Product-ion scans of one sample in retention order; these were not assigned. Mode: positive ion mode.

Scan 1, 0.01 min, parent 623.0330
<mzs>125.9923 185.9519 191.9596 274.9348 289.9388 290.9306 291.9435 331.9533 333.9535 351.9614 393.9715 395.9626 415.9712 455.9910 475.9976 477.9941 479.0004 540.0084 541.0078 558.0173 559.0197 623.0328</mzs>
<intensities>19 9 10 9 9 8 8 12 11 11 30 8 19 20 26 54 8 100 12 15 8 72</intensities>

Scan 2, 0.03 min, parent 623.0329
<mzs>289.9430 290.9283 291.9405 331.9555 351.9603 352.9480 371.9743 393.9707 395.9740 413.9778 415.9784 416.9749 455.9871 476.0011 477.9903 478.9918 540.0067 541.0164 558.0170 559.0296 621.0272 623.0311</mzs>
<intensities>8 13 10 19 9 8 10 19 12 22 11 9 25 12 36 12 85 9 26 13 10 100</intensities>

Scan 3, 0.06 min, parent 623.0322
<mzs>185.9508 288.9362 290.9330 291.9368 309.9547 331.9495 333.9551 352.9530 353.9586 354.9397 374.0147 393.9731 411.9832 413.9745 415.9756 455.9875 475.9977 477.9883 540.0051 541.0095 558.0172 623.0329</mzs>
<intensities>10 14 10 12 8 9 8 9 8 9 8 24 10 24 15 13 27 42 90 18 41 100</intensities>

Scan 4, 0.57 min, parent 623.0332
<mzs>168.0008 243.9413 291.9381 333.9499 351.9632 352.0240 353.9651 371.9660 393.9727 413.9838 415.9813 455.9898 457.9813 475.9958 477.9905 478.9908 540.0109 541.0115 558.0193 560.0078 602.0223 623.0314</mzs>
<intensities>11 10 15 10 20 9 10 13 21 14 17 21 11 22 58 20 84 15 27 11 12 100</intensities>

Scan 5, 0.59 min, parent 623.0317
<mzs>168.0071 256.0830 269.9351 289.9496 331.9561 353.9544 354.9429 371.9661 393.9724 413.9797 415.9728 455.9944 456.9937 457.9802 475.9956 476.9951 477.9928 540.0084 541.0118 558.0199 620.7876 623.0314</mzs>
<intensities>7 7 7 11 9 9 8 7 26 10 11 18 8 11 22 9 29 77 20 25 7 100</intensities>

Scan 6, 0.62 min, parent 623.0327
<mzs>204.9786 267.9426 269.9381 270.0064 291.9294 329.9574 331.9538 351.9618 352.9468 371.9659 393.9727 413.9754 415.9729 455.9860 456.9904 475.9931 477.9919 540.0068 541.0095 558.0169 559.0306 623.0356</mzs>
<intensities>16 7 10 10 8 8 20 12 10 9 42 15 13 11 8 23 70 95 21 44 9 100</intensities>

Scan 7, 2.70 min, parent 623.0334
<mzs>186.9621 225.9983 291.9543 331.9613 349.9667 351.9605 374.0230 393.9673 413.9754 415.9713 417.9861 435.9902 455.9932 456.9906 475.9962 476.8017 477.9929 540.0084 541.0057 558.0178 596.6550 623.0336</mzs>
<intensities>9 13 8 18 9 10 7 24 18 17 7 8 14 8 31 9 33 100 18 48 7 96</intensities>

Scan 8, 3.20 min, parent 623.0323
<mzs>185.9557 213.9817 268.2552 268.9890 289.9407 331.9593 333.9542 349.9702 351.9701 353.9602 393.9689 395.9711 413.9749 415.9792 455.9868 457.9919 475.9995 477.9963 540.0064 541.0112 558.0188 623.0328</mzs>
<intensities>16 10 9 15 11 16 10 13 11 14 17 16 30 25 12 10 21 34 99 15 32 100</intensities>

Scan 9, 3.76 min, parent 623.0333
<mzs>81.0435 108.8449 146.0010 163.0446 169.0770 207.9871 289.9451 331.9559 349.9658 353.9573 393.9674 395.9664 415.9724 455.9902 475.9897 477.9961 478.9774 540.0052 541.0067 558.0173 559.0198 623.0319</mzs>
<intensities>9 8 9 8 11 9 18 18 10 11 26 17 10 18 43 48 9 100 20 36 15 95</intensities>

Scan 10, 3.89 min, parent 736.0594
<mzs>115.0370 215.0533 250.9623 298.2050 386.9225 388.1200 428.9362 475.6953 498.9956 535.8092 568.8012 572.9285 581.3860 605.3144 619.2440 633.9326 644.0121 644.1586 645.0109 646.0175 647.9986 664.2052</mzs>
<intensities>12 7 8 6 5 7 6 6 7 6 6 8 6 5 9 6 100 6 15 6 7 5</intensities>

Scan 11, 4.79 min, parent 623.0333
<mzs>107.9860 125.9900 223.9855 287.9515 289.9424 309.9531 351.9629 352.9394 353.9608 354.9442 371.9687 393.9719 455.9926 457.9822 476.0006 477.9927 540.0055 557.8223 558.0145 601.7783 616.5753 623.0362</mzs>
<intensities>9 12 9 15 12 21 12 9 9 10 10 10 14 13 26 31 83 9 23 9 9 100</intensities>

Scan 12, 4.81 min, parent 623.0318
<mzs>125.9908 248.9814 289.9450 292.0049 292.9300 331.9585 351.9610 393.9745 394.9738 395.9680 413.9737 415.9682 416.9683 455.9908 475.9930 477.9130 477.9918 478.9844 540.0069 558.0135 559.0159 623.0323</mzs>
<intensities>15 9 12 8 12 11 13 25 9 9 13 23 9 12 23 7 14 7 72 42 18 100</intensities>

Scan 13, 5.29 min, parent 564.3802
<mzs>157.0644 168.9812 175.9668 189.0101 190.8923 202.1125 216.9139 270.1075 293.1779 305.2707 348.8347 361.9085 366.9289 414.9348 421.2267 421.9287 437.1425 437.9118 470.3209 489.2606 561.3581 564.3810</mzs>
<intensities>41 19 22 24 47 26 17 17 22 19 24 31 18 36 17 26 17 22 21 18 28 100</intensities>

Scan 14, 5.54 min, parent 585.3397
<mzs>74.9080 81.0722 100.0741 115.0404 123.1170 125.0594 197.1276 200.1450 202.0364 202.1079 203.1144 207.1229 216.1241 217.1286 225.1802 228.1249 254.9077 324.2165 371.2205 372.2225 456.0118 585.3414</mzs>
<intensities>12 13 12 13 41 12 12 15 13 57 14 16 80 12 12 12 13 18 100 23 12 32</intensities>

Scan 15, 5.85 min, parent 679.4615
<mzs>119.1012 124.9395 131.0062 200.1143 254.9143 256.1695 292.2331 359.2444 387.8345 412.9985 453.1884 457.0189 494.2605 511.1112 514.8481 570.9941 572.9814 598.3658 622.0364 622.5534 625.0854 679.4617</mzs>
<intensities>14 8 8 7 7 11 7 7 8 9 14 8 8 8 8 7 7 7 10 7 7 100</intensities>

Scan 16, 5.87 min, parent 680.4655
<mzs>108.0893 146.9827 176.0673 223.0138 236.8874 275.0734 296.8314 299.9183 308.7541 312.9703 437.1805 451.7514 458.9881 472.0475 493.8932 510.8860 588.9932 618.0327 622.0255 631.7222 645.2689 680.4714</mzs>
<intensities>28 24 24 26 27 17 20 21 20 21 18 20 19 21 22 22 17 18 17 19 18 100</intensities>

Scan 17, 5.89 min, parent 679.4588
<mzs>117.0940 169.0147 288.8609 296.8651 321.1103 363.8926 426.9862 437.2021 440.8533 451.0327 453.1777 461.0081 490.9678 502.9991 560.9905 565.1272 590.8365 622.0273 625.8891 669.8719 676.5200 679.4624</mzs>
<intensities>15 13 8 8 10 8 14 12 9 8 9 8 9 9 9 16 9 11 8 8 8 100</intensities>

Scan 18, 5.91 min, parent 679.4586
<mzs>102.0965 140.9036 186.9877 230.1527 234.1963 311.8912 340.7622 341.1623 375.8777 376.8070 437.1899 438.1946 490.8271 529.2030 531.2032 539.9946 554.2828 558.8646 595.9444 613.0458 622.0213 679.4606</mzs>
<intensities>14 14 9 8 16 10 8 14 9 14 16 10 8 12 10 9 12 8 9 10 11 100</intensities>

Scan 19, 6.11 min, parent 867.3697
<mzs>184.8334 261.1439 262.8976 305.8794 356.3116 385.8093 387.7797 391.9047 397.1124 402.8092 437.1977 438.1977 439.1842 452.1998 453.1691 454.0138 454.1767 455.1691 456.8956 532.2725 544.0823 632.2625</mzs>
<intensities>3 2 3 3 3 2 3 3 3 3 9 3 3 2 100 3 32 13 3 3 3 3</intensities>

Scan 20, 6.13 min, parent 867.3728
<mzs>115.0405 137.0327 392.9441 397.2667 437.1963 438.2019 438.2412 439.2030 445.1679 453.1691 453.2434 453.8200 454.1243 454.1699 455.1708 455.2343 456.1724 456.7202 471.2102 586.5405 593.1158 645.8954</mzs>
<intensities>4 4 5 4 21 4 5 4 4 100 4 4 4 48 11 5 3 4 4 3 4 4</intensities>

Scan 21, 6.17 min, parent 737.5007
<mzs>139.0013 149.0139 184.0776 187.0558 235.1740 260.8127 336.9314 349.2694 358.1595 360.1562 422.9749 435.1626 437.1946 438.0742 438.1988 453.1634 527.0106 592.5281 594.5781 634.8934 644.0068 737.5025</mzs>
<intensities>8 8 7 7 8 7 8 7 7 9 9 7 80 8 25 8 7 8 7 8 15 100</intensities>

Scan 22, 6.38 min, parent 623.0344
<mzs>99.9966 106.9927 108.0088 214.9855 290.9279 309.9487 352.0168 353.9497 393.9687 413.9798 415.9742 452.4870 475.9921 477.9863 478.9950 520.0081 540.0077 541.0180 554.1246 558.0204 619.4816 623.0306</mzs>
<intensities>11 10 11 10 15 13 12 15 28 22 13 10 30 32 13 11 100 23 11 60 10 95</intensities>

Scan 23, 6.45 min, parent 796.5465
<mzs>117.0984 123.1195 131.0060 184.0798 234.1843 280.9729 292.2122 366.9405 376.9771 451.1936 454.8873 480.2712 482.9541 550.9747 594.9852 696.1376 697.6069 705.0717 711.2979 774.5623 785.6943 796.5472</mzs>
<intensities>14 21 16 19 19 15 17 13 16 15 15 18 14 14 13 14 16 18 14 15 15 100</intensities>

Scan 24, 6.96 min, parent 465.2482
<mzs>83.0872 111.1171 131.0012 132.0248 145.0535 169.0483 202.1067 211.1383 214.9537 249.1794 264.2716 272.8651 283.1860 300.8134 304.9961 313.1666 325.8079 373.2344 375.2495 384.4623 457.0430 465.2441</mzs>
<intensities>12 7 9 8 8 16 9 9 11 12 7 11 12 11 11 11 7 8 8 7 7 100</intensities>

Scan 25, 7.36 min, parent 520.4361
<mzs>114.0702 127.0501 138.0491 149.0244 171.1173 200.1534 203.1087 205.0881 207.0942 222.9455 238.0299 239.0892 242.2860 243.2895 244.2933 301.1432 316.9921 336.0600 472.2460 473.2513 479.1047 517.3634</mzs>
<intensities>6 8 11 14 9 7 6 9 8 6 10 7 100 28 13 14 10 15 10 17 8 7</intensities>

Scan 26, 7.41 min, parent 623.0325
<mzs>86.9806 146.0082 206.9769 289.9396 301.1381 312.9807 393.9698 394.9728 415.9723 455.9862 457.9843 475.9954 477.9906 478.9945 540.0056 541.0112 558.0164 559.0204 602.0222 620.3720 620.8623 623.0360</mzs>
<intensities>10 10 12 16 10 10 22 12 20 19 11 26 27 10 88 16 36 13 17 10 9 100</intensities>

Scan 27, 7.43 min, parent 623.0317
<mzs>248.7940 315.1861 329.9514 349.9720 351.9578 353.9643 373.9753 391.9698 393.9741 413.9764 415.9710 455.9954 457.9798 475.9914 477.9957 479.4571 479.9828 540.0068 541.0106 558.0136 621.3577 623.0311</mzs>
<intensities>9 10 9 9 14 10 10 12 21 16 16 11 26 32 34 10 11 100 9 37 9 71</intensities>

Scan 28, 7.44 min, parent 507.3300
<mzs>101.0328 115.0361 125.1216 131.0242 136.0083 136.0520 144.0452 156.0721 171.0913 184.1015 188.0673 212.1016 226.9884 263.1422 333.2381 357.2799 399.1149 454.1712 465.3767 485.2811 505.3207 507.3260</mzs>
<intensities>10 10 10 9 8 12 10 10 8 7 8 12 9 9 10 8 10 9 8 12 8 100</intensities>

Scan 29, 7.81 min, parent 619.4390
<mzs>147.0140 187.9705 201.1868 208.0020 319.2434 321.2354 331.9572 345.2393 393.9739 395.9719 410.6984 413.9769 455.9942 475.9870 477.9870 530.7548 540.0068 540.9968 558.0130 590.8615 602.0369 619.4381</mzs>
<intensities>18 16 17 16 16 19 21 17 23 25 18 28 30 28 26 15 65 27 48 15 17 100</intensities>

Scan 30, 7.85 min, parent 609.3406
<mzs>84.0851 112.0222 135.1127 162.9964 171.1017 177.1292 202.1042 207.0913 242.2872 252.9943 285.2375 317.2505 321.2141 321.2396 351.1891 395.1733 425.2101 440.2489 512.3966 606.3808 607.3241 609.3394</mzs>
<intensities>15 9 14 10 8 8 9 8 10 10 12 10 9 10 9 10 11 8 8 8 8 100</intensities>

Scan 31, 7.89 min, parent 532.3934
<mzs>110.9769 209.1532 233.1452 244.8777 251.1354 284.2680 285.1435 285.1871 289.1620 291.2107 325.2131 328.3610 340.2931 341.2141 343.2219 374.9344 420.8436 443.2780 455.0232 495.8300 530.8557 532.3893</mzs>
<intensities>43 22 46 22 42 42 31 37 37 27 25 27 27 27 35 26 30 26 26 23 25 100</intensities>

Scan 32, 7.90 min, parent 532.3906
<mzs>86.9065 117.0942 121.1009 123.1129 124.1119 141.1233 189.0650 206.0257 224.8640 242.2873 264.2786 349.2510 364.9633 370.1959 404.8140 405.8666 455.1631 473.3093 493.0277 497.4292 529.8440 532.3909</mzs>
<intensities>26 26 22 29 23 21 29 20 27 38 31 24 24 24 26 29 33 20 28 24 21 100</intensities>

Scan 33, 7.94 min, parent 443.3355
<mzs>95.0849 102.0906 113.0957 138.1052 177.0869 184.1710 184.9549 190.9282 204.0816 213.0204 244.1722 284.2749 285.2716 304.2266 309.2992 309.9568 340.3253 359.2328 365.3091 399.2400 440.4034 443.3346</mzs>
<intensities>12 14 9 12 8 10 12 9 11 12 15 9 13 10 9 10 13 8 10 14 14 100</intensities>

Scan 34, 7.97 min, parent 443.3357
<mzs>80.9451 95.0828 102.0905 135.0756 137.0954 187.2216 214.0281 224.1967 255.1455 280.0440 281.2695 283.2695 285.2742 301.3070 340.3142 341.3205 345.0101 347.2513 356.0521 363.7943 399.2368 443.3357</mzs>
<intensities>6 5 4 5 6 4 4 4 5 5 5 8 4 4 10 5 5 4 4 4 4 100</intensities>

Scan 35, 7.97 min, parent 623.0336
<mzs>167.9982 209.9473 219.1153 309.9530 331.9543 351.9599 352.9471 353.9613 374.9664 393.9695 411.7060 413.9192 413.9745 415.9791 416.9661 455.9847 475.9975 477.9950 540.0100 546.2859 558.0172 623.0319</mzs>
<intensities>10 10 10 11 11 11 18 10 13 15 11 11 12 16 11 12 16 26 93 11 35 100</intensities>

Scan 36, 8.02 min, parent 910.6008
<mzs>102.0926 144.0692 147.0550 161.0204 162.0779 162.1018 180.9674 240.1231 283.0561 284.0302 288.0049 313.2728 467.2613 549.2872 559.0016 577.5184 578.5190 578.5662 579.5249 580.5282 810.6854 863.5746</mzs>
<intensities>19 15 15 17 51 19 17 14 20 16 18 15 14 16 16 100 27 15 34 15 16 16</intensities>

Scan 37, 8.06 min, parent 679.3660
<mzs>123.1194 126.0839 216.1270 231.2245 265.2777 305.0900 307.2047 335.2256 495.2697 496.2766 497.9252 551.3246 552.3353 607.3990 608.3980 619.3370 623.2563 637.3696 649.6280 658.0911 677.4118 679.3668</mzs>
<intensities>8 7 7 10 7 9 8 11 14 8 8 12 12 15 7 7 7 8 8 7 17 100</intensities>

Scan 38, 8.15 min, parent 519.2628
<mzs>100.0979 179.0657 184.0718 201.1472 232.0779 233.0419 246.8631 251.0475 252.0465 287.1037 287.1576 301.2311 307.1136 308.1122 308.7888 326.9683 333.0711 363.1776 364.1699 463.1922 478.9609 519.2633</mzs>
<intensities>8 10 8 8 8 9 6 8 7 7 8 7 15 7 6 6 7 18 11 8 7 100</intensities>

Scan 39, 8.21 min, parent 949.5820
<mzs>169.0639 189.1195 235.1129 273.1708 299.0133 307.1143 362.2263 363.1716 364.1717 419.2354 420.2335 421.2345 438.6568 472.2888 473.3152 475.3010 476.3021 477.3042 478.3040 519.2563 520.2692 762.4882</mzs>
<intensities>10 10 9 10 11 9 9 55 16 88 19 24 10 11 12 100 23 16 10 15 16 9</intensities>

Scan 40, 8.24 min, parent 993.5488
<mzs>210.9594 385.2074 422.7498 511.8968 514.2607 516.2461 517.0006 517.2764 518.9324 519.2621 520.2654 521.2609 522.2206 525.1456 630.6228 650.6672 685.4497 808.5692 837.1244 853.6832 865.6721 948.3442</mzs>
<intensities>10 11 9 12 10 10 10 10 12 100 26 22 11 10 12 10 11 11 10 11 11 10</intensities>

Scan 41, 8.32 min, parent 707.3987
<mzs>95.0846 184.0744 233.1659 239.2331 240.2304 285.2335 314.2756 321.2348 333.2665 340.3254 341.2795 374.2989 497.2840 520.2686 554.7692 563.5065 564.5042 565.5759 566.5552 577.2173 607.5745 707.3969</mzs>
<intensities>15 34 12 13 11 10 11 13 11 14 10 14 10 11 13 27 35 11 11 13 10 100</intensities>

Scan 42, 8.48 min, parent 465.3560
<mzs>57.0442 86.0948 102.0899 103.0994 109.0981 112.1106 123.1195 128.1076 174.1758 184.1717 202.1098 239.1414 242.2809 251.1196 269.0828 311.2941 311.3616 344.1911 346.2631 368.3538 369.3529 465.3503</mzs>
<intensities>9 8 15 10 7 7 8 15 7 8 7 9 7 7 7 55 7 9 8 100 11 46</intensities>

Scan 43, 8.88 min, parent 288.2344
<mzs>73.9253 115.9846 135.9921 146.0609 147.0690 175.0634 176.0698 186.0553 188.0703 189.1223 201.1134 216.1440 232.1762 244.1657 256.1719 258.1862 259.1795 272.2014 273.2108 274.2117 286.1939 288.2332</mzs>
<intensities>12 14 14 23 12 14 14 36 26 12 12 12 33 15 11 16 14 63 48 18 13 100</intensities>

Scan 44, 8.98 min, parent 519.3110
<mzs>97.1056 132.1028 184.1717 198.0778 201.1700 208.1512 242.0151 242.1635 243.1373 243.1622 258.0851 284.2715 291.1159 311.1654 312.1375 383.2441 446.6999 464.2499 475.3529 496.6848 504.2715 519.3121</mzs>
<intensities>7 6 7 6 8 6 9 6 43 6 9 7 6 9 6 9 6 6 7 6 6 100</intensities>

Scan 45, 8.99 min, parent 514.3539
<mzs>80.9505 87.0418 133.0893 161.0983 165.0928 177.0903 203.1064 205.1593 239.2410 249.1172 269.1187 273.0732 283.2684 311.1287 326.1926 329.1417 357.2087 381.2393 385.1989 385.2743 386.2134 441.2657</mzs>
<intensities>16 17 17 35 44 28 34 20 16 17 40 15 28 24 21 40 23 19 100 15 24 21</intensities>

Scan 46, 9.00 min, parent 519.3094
<mzs>150.0886 230.0507 243.1400 244.1319 244.1551 255.0793 259.0856 319.0022 331.1443 331.2384 333.2575 348.2712 377.8426 431.2987 463.2477 465.2486 478.4309 481.2918 516.3575 516.8434 517.3213 519.3103</mzs>
<intensities>8 7 34 8 13 7 7 7 6 7 7 6 8 8 14 7 8 7 7 6 9 100</intensities>

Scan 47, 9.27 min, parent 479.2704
<mzs>86.0948 95.0887 112.0096 123.1240 125.0727 131.9793 143.0830 165.1633 200.1421 239.1476 250.9307 282.2006 297.2219 324.2245 407.2052 424.3252 435.2747 437.2961 438.2492 443.3575 457.2180 479.2690</mzs>
<intensities>5 8 11 11 8 8 9 6 6 6 8 10 9 6 9 6 7 6 6 8 7 100</intensities>

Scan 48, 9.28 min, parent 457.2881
<mzs>93.0681 145.0466 178.0510 184.0829 200.1084 200.2068 213.0697 261.0569 274.0029 286.1480 289.0996 290.1025 291.1022 313.2833 326.1745 343.2035 345.1624 346.1679 401.2231 401.3062 402.2277 457.2941</mzs>
<intensities>12 15 16 10 12 12 11 13 11 11 34 14 11 10 18 10 82 11 100 10 49 12</intensities>

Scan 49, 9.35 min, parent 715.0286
<mzs>117.0929 164.0094 175.1360 186.1254 233.1759 234.1802 239.2369 407.3077 575.5031 576.5108 577.5200 578.5249</mzs>
<intensities>6 3 2 2 5 3 2 2 2 2 100 25</intensities>

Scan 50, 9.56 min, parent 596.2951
<mzs>123.1306 144.0762 177.1163 184.0826 272.2288 284.3015 309.3260 310.1281 310.3131 311.3405 327.3391 339.3243 383.2555 396.3800 441.2194 498.2876 499.2840 537.3036 593.3312 594.3344 594.5878 596.2937</mzs>
<intensities>6 6 8 7 6 6 12 7 21 6 8 9 6 7 9 12 6 8 10 6 6 100</intensities>

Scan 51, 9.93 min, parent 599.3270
<mzs>97.1055 111.0648 133.0868 141.1043 216.1212 221.9610 252.1853 255.1201 260.1693 261.1723 265.1256 266.2879 293.0826 338.3484 377.1699 410.7021 506.2815 509.3403 511.3483 531.4828 597.3098 599.3259</mzs>
<intensities>5 4 4 3 4 4 3 4 5 4 3 3 3 3 3 3 3 3 4 3 3 100</intensities>

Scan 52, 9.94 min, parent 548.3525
<mzs>95.0847 119.9637 145.1135 149.0260 242.9000 265.0640 282.3005 311.2982 321.1260 321.1945 322.1261 377.0078 377.1905 378.1924 379.1923 433.2495 434.2573 435.2546 438.4111 489.3174 490.3138 511.2944</mzs>
<intensities>6 6 6 6 6 24 6 10 58 7 11 8 100 62 7 40 31 14 6 19 13 56</intensities>

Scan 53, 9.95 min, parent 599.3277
<mzs>87.0418 109.1043 116.0382 139.0757 177.0604 177.1212 280.2637 315.1119 321.1250 323.1658 327.1661 331.2778 354.1643 369.3129 371.2236 398.0393 416.8851 431.2322 433.2521 436.4076 509.3504 599.3266</mzs>
<intensities>8 7 8 8 8 7 7 7 9 7 7 8 11 7 7 8 10 7 8 7 12 100</intensities>

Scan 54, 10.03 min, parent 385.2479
<mzs>55.0752 81.0687 91.0541 95.0888 102.0128 103.0233 118.9754 120.0794 128.1100 148.1104 160.9972 162.0007 162.9966 199.1368 232.0964 265.0712 269.1386 273.1212 293.1002 341.1917 383.2849 385.2450</mzs>
<intensities>12 11 14 14 82 15 33 16 12 13 75 17 16 12 16 14 12 100 14 23 12 58</intensities>

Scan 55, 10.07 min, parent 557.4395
<mzs>87.0436 95.0867 100.0779 121.1030 127.0791 133.8654 145.0992 155.1272 209.0726 249.1577 308.3173 329.1969 330.1606 355.2798 363.1727 371.2405 446.2835 496.2546 501.2978 502.3131 555.4302 557.4391</mzs>
<intensities>18 12 17 14 17 14 16 11 12 16 12 12 12 12 16 12 12 12 15 13 13 100</intensities>

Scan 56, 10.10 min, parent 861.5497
<mzs>163.1079 365.1908 415.1781 416.1814 471.2389 472.2416 527.3019 528.3060 563.2263 564.2285 581.2381 582.2477 583.3741 584.3556 619.2918 620.2919 637.3023 639.4233 675.3517 676.3602 731.4136 732.4170</mzs>
<intensities>10 11 100 31 75 31 80 28 39 11 36 18 18 9 26 9 20 11 22 9 11 11</intensities>

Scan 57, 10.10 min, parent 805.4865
<mzs>117.0910 121.1007 157.1312 175.1365 184.0734 185.0771 234.1841 415.1766 416.1774 471.2402 471.2932 472.2383 527.3019 528.3032 563.2251 581.2447 619.3219 620.2963 661.6065 731.4271 732.4035 733.4099</mzs>
<intensities>51 18 22 19 93 26 18 100 45 85 29 32 65 34 21 34 32 29 18 24 20 20</intensities>

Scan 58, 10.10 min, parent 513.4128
<mzs>111.1192 114.1083 147.1151 170.8027 173.1226 256.2664 259.1619 283.2665 342.1801 347.1400 379.3077 402.2380 411.2722 457.2797 469.3609 470.3467 471.2940 479.3391 498.7063 511.2628 511.3936 513.4120</mzs>
<intensities>13 11 12 9 10 9 9 10 10 11 11 10 14 16 13 10 12 9 12 9 9 100</intensities>

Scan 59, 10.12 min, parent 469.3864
<mzs>97.1035 109.1063 121.1007 123.1172 125.1392 126.0883 135.1148 163.1130 177.8758 187.1155 188.1038 200.1672 214.1735 240.2337 243.2130 270.2431 307.2709 311.2912 330.2219 467.3104 467.3849 469.3882</mzs>
<intensities>10 8 8 7 10 8 7 9 7 7 9 8 7 7 8 12 8 7 9 8 8 100</intensities>

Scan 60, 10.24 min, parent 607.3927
<mzs>133.0616 200.1222 203.0575 233.0539 291.1290 327.3384 399.2376 439.2043 440.2013 495.2661 496.2756 497.2720 551.3301 551.4318 552.3318 604.4102 605.3853 605.4199 605.5574 605.5929 607.3875 607.3958</mzs>
<intensities>12 11 11 11 12 11 10 14 14 100 20 17 55 15 38 13 21 16 11 11 11 12</intensities>

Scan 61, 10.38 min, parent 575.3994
<mzs>101.0728 139.1537 169.0847 225.2218 307.1112 353.2671 363.1754 364.1779 365.2025 404.1943 419.2331 420.2401 421.2432 460.2733 460.4796 476.3000 505.3297 515.4429 536.3428 573.4965 573.6612 575.3923</mzs>
<intensities>32 16 13 16 100 18 96 13 14 13 83 17 14 13 14 22 14 16 13 24 17 19</intensities>

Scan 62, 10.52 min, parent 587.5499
<mzs>123.1185 199.0974 248.1612 259.0759 259.1399 260.8643 283.1566 284.2850 300.2352 323.2125 363.1858 376.3139 395.1735 407.2095 511.3401 519.3454 529.4554 530.5904 536.6149 584.6115 585.3465 587.5486</mzs>
<intensities>7 7 5 5 6 5 7 9 6 5 8 5 6 5 6 5 6 7 5 5 8 100</intensities>

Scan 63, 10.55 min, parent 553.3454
<mzs>133.0891 165.1251 214.1768 242.0183 267.2690 295.1285 337.3661 366.0657 385.1535 387.1339 410.3646 420.2407 441.2225 497.2812 497.3503 498.2896 499.3006 516.3871 550.4064 550.5509 550.6304 551.6330</mzs>
<intensities>11 12 14 17 13 15 15 12 13 12 13 12 11 100 18 46 42 12 13 12 51 30</intensities>

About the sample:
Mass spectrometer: maXis
Run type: blank
Project: CF Strains ASM Media
MassIVE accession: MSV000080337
